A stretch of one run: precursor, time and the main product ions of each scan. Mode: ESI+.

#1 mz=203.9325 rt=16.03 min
131.979 441
149.905 884
165.903 365
166.947 377
167.924 869
168.925 999
177.914 298
183.912 323
184.954 463
185.926 603

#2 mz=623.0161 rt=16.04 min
331.954 118
393.970 218
413.975 153
415.971 154
455.986 212
475.993 216
477.989 372
540.005 999
541.011 95
558.017 284

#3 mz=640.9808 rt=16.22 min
381.012 288
390.852 303
398.896 272
474.715 311
474.789 303
560.792 319
580.764 361
602.010 999
603.006 272
636.546 319

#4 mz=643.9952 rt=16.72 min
207.064 512
392.974 402
507.738 597
511.828 597
512.122 500
563.013 451
592.627 627
602.027 999
631.803 518
641.003 566

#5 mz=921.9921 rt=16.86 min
209.870 320
215.091 369
234.119 274
613.763 260
622.031 999
668.752 239
789.982 338
790.039 310
820.574 295
872.695 246

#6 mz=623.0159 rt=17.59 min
331.953 110
393.971 216
413.978 128
415.973 145
455.988 201
475.994 203
477.990 359
540.005 999
541.008 115
558.017 326

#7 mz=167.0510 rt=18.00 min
98.062 87
106.957 78
115.005 103
126.912 73
133.013 262
135.022 72
151.023 999
152.026 118
153.019 186
167.054 247

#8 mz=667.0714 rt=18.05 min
540.002 125
622.026 999
623.033 205
624.013 45

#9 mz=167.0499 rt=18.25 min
115.003 211
134.011 98
135.006 109
139.123 100
150.047 129
151.023 999
152.020 109
167.054 188

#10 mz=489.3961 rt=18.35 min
109.091 66
202.087 60
221.090 60
285.797 69
304.981 70
318.948 65
422.765 63
444.348 999
445.357 229
446.348 140

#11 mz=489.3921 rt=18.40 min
133.090 75
187.000 59
221.183 59
229.124 87
319.124 70
426.342 189
444.350 999
444.465 59
445.351 314
446.345 244

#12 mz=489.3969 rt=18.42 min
103.062 55
103.123 50
131.045 49
192.097 51
225.138 53
237.136 49
444.350 999
445.353 245
446.348 110
447.342 55

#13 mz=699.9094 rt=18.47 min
184.168 291
205.118 431
212.165 898
213.170 146
341.205 999
342.208 147
454.291 606
455.302 126
567.371 423
568.393 144

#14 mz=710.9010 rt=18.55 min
102.054 250
184.169 323
201.124 157
205.118 442
212.163 762
341.207 999
342.208 164
426.298 163
454.293 376
567.376 227

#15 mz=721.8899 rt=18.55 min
191.108 503
205.113 429
212.166 718
255.176 675
454.289 624
534.824 472
622.026 999
655.891 511
710.437 429
720.317 433

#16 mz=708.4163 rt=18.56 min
184.169 127
205.118 235
212.166 340
341.205 999
410.241 111
454.296 647
455.286 153
482.303 115
567.372 272
610.357 125

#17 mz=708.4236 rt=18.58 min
184.170 167
205.118 410
206.120 143
212.164 610
341.205 999
342.216 229
452.267 157
454.289 546
482.291 207
567.376 270

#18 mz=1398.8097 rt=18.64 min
567.371 771
863.521 698
864.537 601
881.542 706
994.618 792
995.641 615
1176.730 849
1293.796 845
1294.795 999
1295.811 573

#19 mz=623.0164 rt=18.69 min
331.952 149
393.971 258
413.980 176
415.969 136
455.985 209
475.995 210
477.988 382
540.004 999
541.007 120
558.017 363

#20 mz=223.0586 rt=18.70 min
126.074 475
132.951 652
133.084 597
151.084 621
163.039 999
163.063 743
164.112 560
178.082 481
179.107 542
218.057 481

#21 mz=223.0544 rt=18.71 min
143.985 202
149.010 202
165.021 195
176.140 202
191.000 746
202.895 255
207.032 382
208.104 202
209.010 999
211.006 240

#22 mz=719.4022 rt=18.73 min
106.047 471
193.082 368
197.077 420
201.121 374
212.170 507
215.137 444
339.247 395
341.200 999
552.787 329
599.859 441

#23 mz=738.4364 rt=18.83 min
209.119 93
213.150 279
255.162 107
329.193 85
565.406 999
566.410 325
597.427 96
598.443 105
601.473 84
706.435 148

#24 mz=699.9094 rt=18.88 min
184.170 322
205.118 283
212.165 848
213.168 134
341.207 999
342.212 280
454.291 754
455.292 213
567.374 416
568.380 146

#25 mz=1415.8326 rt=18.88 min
567.382 527
863.516 798
994.630 627
1063.648 438
1176.729 450
1177.736 744
1194.722 472
1293.811 999
1294.809 946
1398.845 461

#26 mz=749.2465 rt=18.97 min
167.062 439
180.071 589
369.215 407
399.221 439
433.198 403
511.136 414
606.284 414
659.263 999
660.271 681
661.280 439

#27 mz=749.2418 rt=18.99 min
197.082 591
235.131 632
255.077 426
263.163 481
349.122 472
567.253 458
587.197 463
614.249 445
659.253 999
703.271 435

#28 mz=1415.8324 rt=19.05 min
567.370 472
863.527 742
864.527 692
881.542 453
1176.705 438
1177.718 596
1293.809 937
1294.808 999
1295.815 436
1398.855 359

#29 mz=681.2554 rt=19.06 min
155.072 158
197.078 263
235.083 177
303.109 159
321.242 183
421.167 203
545.275 179
591.276 999
592.284 251
635.262 368

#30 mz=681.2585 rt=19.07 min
135.037 126
137.057 178
223.090 129
287.150 121
311.153 128
552.434 122
589.268 213
591.277 999
592.287 135
635.275 258

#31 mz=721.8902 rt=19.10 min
112.122 836
118.085 787
140.071 893
155.125 751
212.162 935
216.142 744
235.123 865
406.236 737
427.225 843
605.850 999

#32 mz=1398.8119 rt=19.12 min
567.379 811
695.434 462
863.533 734
864.527 560
881.536 505
994.616 796
1176.719 768
1177.720 432
1293.803 999
1294.812 737

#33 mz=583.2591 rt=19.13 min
95.047 541
137.093 702
177.091 821
271.124 589
288.148 719
307.127 565
336.937 678
365.116 541
410.297 636
558.010 999

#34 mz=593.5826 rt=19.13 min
215.135 52
217.116 56
234.122 54
309.324 194
310.310 999
311.314 200
327.335 245
328.340 169
335.214 53
338.366 50

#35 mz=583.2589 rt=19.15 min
137.100 396
195.101 618
197.082 411
254.107 517
285.155 607
294.218 407
297.294 999
486.060 441
558.030 494
580.608 434

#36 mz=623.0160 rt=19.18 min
331.953 122
351.960 121
393.970 215
413.975 155
415.971 117
455.988 223
475.995 296
477.988 393
540.005 999
558.017 270

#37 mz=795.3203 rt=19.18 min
95.086 606
116.974 492
123.040 456
237.119 519
287.159 492
311.147 582
421.105 598
633.452 476
705.363 818
749.343 999

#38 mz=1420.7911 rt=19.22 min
140.063 745
431.112 726
469.752 699
687.014 871
746.992 799
783.514 708
827.424 699
888.735 972
1195.711 708
1294.829 999

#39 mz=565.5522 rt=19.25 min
195.061 92
281.294 125
282.278 999
283.282 218
299.308 108
308.299 75
310.311 644
311.315 116
327.337 128
563.320 88

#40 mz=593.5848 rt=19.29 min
189.163 46
277.138 47
309.337 110
310.310 999
311.313 168
327.336 218
328.337 61
591.393 54
593.579 49

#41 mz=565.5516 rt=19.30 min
271.112 81
281.292 268
282.277 999
283.276 157
299.299 230
309.327 105
310.308 783
311.311 188
327.333 191
328.333 90

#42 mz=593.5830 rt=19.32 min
97.064 47
196.846 46
251.125 67
281.113 55
282.271 49
309.327 220
310.309 999
311.314 203
327.335 301
328.341 59

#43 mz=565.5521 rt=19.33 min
281.294 95
282.279 739
283.280 245
299.305 81
308.308 65
309.325 130
310.309 999
311.321 207
312.313 71
327.343 106

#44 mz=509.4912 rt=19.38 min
226.219 150
253.259 155
254.246 999
255.082 106
255.263 144
272.279 166
281.295 194
282.279 867
283.282 166
300.302 96

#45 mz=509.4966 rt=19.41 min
196.981 86
254.246 824
255.250 143
271.272 242
281.291 154
282.277 999
283.280 160
299.305 140
305.241 88
327.339 88

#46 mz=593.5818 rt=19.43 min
149.131 61
226.177 52
282.279 57
309.325 180
310.311 999
311.314 298
327.339 200
328.331 82
547.289 52
591.277 111

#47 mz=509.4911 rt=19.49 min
173.080 79
221.116 87
226.216 141
253.259 102
254.249 999
271.270 175
281.293 109
282.279 970
283.280 196
507.325 94

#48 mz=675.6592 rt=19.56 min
97.102 49
111.117 61
135.117 60
156.137 51
163.148 49
303.304 143
321.316 305
322.316 62
338.341 999
339.345 239

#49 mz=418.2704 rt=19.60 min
112.075 115
168.097 127
234.112 129
291.163 178
336.224 378
337.231 142
362.275 115
381.284 999
382.291 158
403.238 117

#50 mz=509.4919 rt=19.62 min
253.262 261
254.213 75
254.246 999
255.252 117
271.271 150
281.294 142
282.278 979
283.288 117
299.310 121
419.201 97

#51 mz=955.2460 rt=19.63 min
147.099 113
197.078 70
218.044 63
413.049 71
435.248 83
547.259 62
553.961 101
554.011 999
555.002 78
563.271 71

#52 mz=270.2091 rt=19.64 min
126.091 102
140.107 126
167.116 200
168.101 316
169.102 56
207.153 247
224.130 75
225.127 56
225.159 999
226.147 88

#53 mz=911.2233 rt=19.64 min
103.077 107
117.089 82
355.065 106
479.272 61
554.006 999
559.503 68
909.466 94
909.605 118
909.686 104
911.233 182

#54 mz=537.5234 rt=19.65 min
234.114 53
281.296 119
282.278 999
283.035 47
283.283 152
299.304 193

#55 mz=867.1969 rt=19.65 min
103.074 136
133.088 57
203.118 60
219.016 60
554.008 999
555.012 193
642.062 74
835.554 65
850.186 65
865.578 64

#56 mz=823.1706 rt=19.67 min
103.078 124
115.102 70
489.376 68
554.013 999
555.005 164
555.998 104
598.055 68
686.088 131
819.407 75
821.399 76

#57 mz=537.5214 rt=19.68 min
111.045 61
254.244 67
269.097 58
281.297 170
282.280 999
283.044 48
283.288 124
299.306 276
300.312 47
310.315 67

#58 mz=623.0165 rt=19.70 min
351.958 124
393.970 186
413.974 120
415.974 142
455.988 235
475.993 216
477.990 369
540.005 999
541.005 158
558.016 348

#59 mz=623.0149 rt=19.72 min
331.953 96
353.951 95
393.972 209
413.979 94
415.971 150
455.986 183
475.996 179
477.989 352
540.006 999
558.016 485

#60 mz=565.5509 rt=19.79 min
212.167 69
281.293 73
282.279 999
283.286 123
299.304 189
308.292 54
309.322 170
310.311 922
311.314 165
327.339 86

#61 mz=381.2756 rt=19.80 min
112.076 435
126.089 640
137.097 263
180.099 246
225.159 311
234.114 293
279.168 519
291.168 999
336.223 902
337.234 332

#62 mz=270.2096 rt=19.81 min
98.062 112
140.107 236
151.150 70
167.118 207
168.104 486
169.087 147
179.115 75
207.148 315
225.161 999
226.141 198

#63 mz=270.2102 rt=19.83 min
126.094 99
127.096 92
167.117 212
168.100 487
207.148 160
210.108 72
224.127 125
225.158 999
226.140 173
226.159 223

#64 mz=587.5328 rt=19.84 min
102.097 336
167.066 321
205.048 333
223.097 316
252.155 999
263.157 304
293.134 318
358.307 383
411.175 444
585.557 301

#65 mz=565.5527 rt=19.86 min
213.165 50
281.299 122
282.280 641
283.282 72
299.304 216
300.309 56
309.326 115
310.308 999
311.309 123
327.338 215

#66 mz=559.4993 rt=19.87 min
162.056 558
177.019 798
179.108 658
181.085 999
197.086 909
310.303 736
389.295 658
505.307 614
517.298 714
557.496 558

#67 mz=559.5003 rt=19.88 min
123.043 716
123.118 662
137.133 545
197.076 609
225.045 999
266.989 582
295.153 539
403.339 582
501.409 539
519.276 657

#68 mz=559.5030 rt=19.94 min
101.063 873
109.066 747
121.064 770
223.061 999
225.057 740
273.139 984
418.820 718
447.288 688
557.479 740
557.514 725

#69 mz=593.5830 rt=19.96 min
292.020 84
307.116 90
309.324 250
310.310 999
327.303 77
327.335 243
328.335 154
367.137 100
463.341 77
517.275 93

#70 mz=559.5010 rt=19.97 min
156.111 220
226.043 253
282.057 242
285.009 414
300.064 264
302.052 290
303.056 277
357.065 999
375.086 216
557.520 247

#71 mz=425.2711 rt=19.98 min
107.087 720
109.100 385
125.122 312
131.078 335
181.085 557
251.089 341
270.990 315
298.164 999
382.235 487
423.248 374

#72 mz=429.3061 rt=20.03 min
153.091 248
175.036 268
183.070 237
270.174 268
298.155 237
299.182 274
327.118 260
382.238 332
410.279 241
427.299 999

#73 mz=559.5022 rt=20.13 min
131.010 374
158.964 790
161.019 443
198.862 440
216.921 999
226.950 969
365.065 275
429.278 273
557.431 325
557.494 451

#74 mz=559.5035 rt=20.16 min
132.991 186
158.962 727
165.052 163
216.923 909
217.076 165
218.922 415
226.948 999
287.164 202
299.032 181
370.193 173

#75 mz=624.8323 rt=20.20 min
158.963 72
216.921 99
218.923 44
226.950 126
475.989 47
540.009 138
622.026 999
623.034 170

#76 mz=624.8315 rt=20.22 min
158.964 120
216.922 196
218.917 63
226.950 277
393.969 41
455.984 48
477.993 51
540.008 155
622.029 999
623.028 211

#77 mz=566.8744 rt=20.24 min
158.963 968
159.967 84
226.950 999
282.277 656
283.282 163
299.303 94
309.323 129
310.309 705
311.313 293
327.333 143

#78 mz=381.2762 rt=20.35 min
126.092 169
180.102 138
206.117 117
225.159 157
234.111 551
236.128 149
279.170 224
291.171 925
336.227 999
337.230 122

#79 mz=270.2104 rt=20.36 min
98.060 90
116.091 96
128.112 77
136.108 70
167.118 150
168.102 225
207.146 156
208.163 79
225.159 999
226.162 306

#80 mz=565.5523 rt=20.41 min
158.960 123
226.949 258
281.291 172
282.279 999
283.282 142
299.307 171
309.326 140
310.309 646
311.311 134
327.335 189

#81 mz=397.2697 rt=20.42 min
126.051 53
180.097 97
206.118 77
236.121 94
251.138 122
252.126 70
291.171 430
292.185 95
336.227 999
337.241 77

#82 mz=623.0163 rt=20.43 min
331.949 102
393.967 246
415.974 99
455.984 148
457.987 96
475.999 144
477.989 375
540.005 999
541.008 94
558.016 386

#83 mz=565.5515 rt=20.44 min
226.954 140
281.295 162
282.279 998
283.285 152
299.305 113
309.329 177
310.310 999
311.309 318
327.335 123
328.339 85

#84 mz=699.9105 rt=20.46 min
184.169 345
205.117 366
212.163 810
341.207 999
342.208 209
426.295 135
454.292 781
455.292 199
567.375 442
568.382 154

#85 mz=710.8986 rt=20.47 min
184.168 215
205.117 376
212.163 813
341.208 999
342.212 155
426.291 142
454.293 404
543.320 128
567.373 201
658.395 276

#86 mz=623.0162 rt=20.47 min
289.945 77
331.955 98
393.971 256
413.977 98
415.974 86
455.983 133
475.993 159
477.986 454
540.006 999
558.014 420

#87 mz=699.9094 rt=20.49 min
184.168 272
205.119 348
212.164 665
300.191 118
341.207 999
342.210 202
454.292 553
455.295 153
567.374 320
610.352 123

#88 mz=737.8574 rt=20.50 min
232.925 135
250.941 196
663.857 144
699.356 139
707.862 357
708.363 186
722.865 999
723.377 428
723.883 129
730.870 123

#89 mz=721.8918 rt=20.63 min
341.206 135
602.845 147
617.856 75
652.870 80
666.880 120
709.907 113
710.896 77
718.893 999
719.400 847
719.903 505

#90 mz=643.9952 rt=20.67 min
123.082 603
199.032 652
354.906 641
370.200 587
413.007 608
415.366 635
426.999 635
432.401 788
602.042 684
622.025 999

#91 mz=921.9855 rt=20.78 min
183.127 446
358.065 628
612.647 471
622.035 999
622.097 452
671.664 458
678.654 465
747.806 647
749.982 616
839.593 540

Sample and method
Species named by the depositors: Colostethus panamansis
Instrument: maXis
Sample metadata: extract: ethyl acetate; setting: dorsal skin; medium: R2A broth
Title: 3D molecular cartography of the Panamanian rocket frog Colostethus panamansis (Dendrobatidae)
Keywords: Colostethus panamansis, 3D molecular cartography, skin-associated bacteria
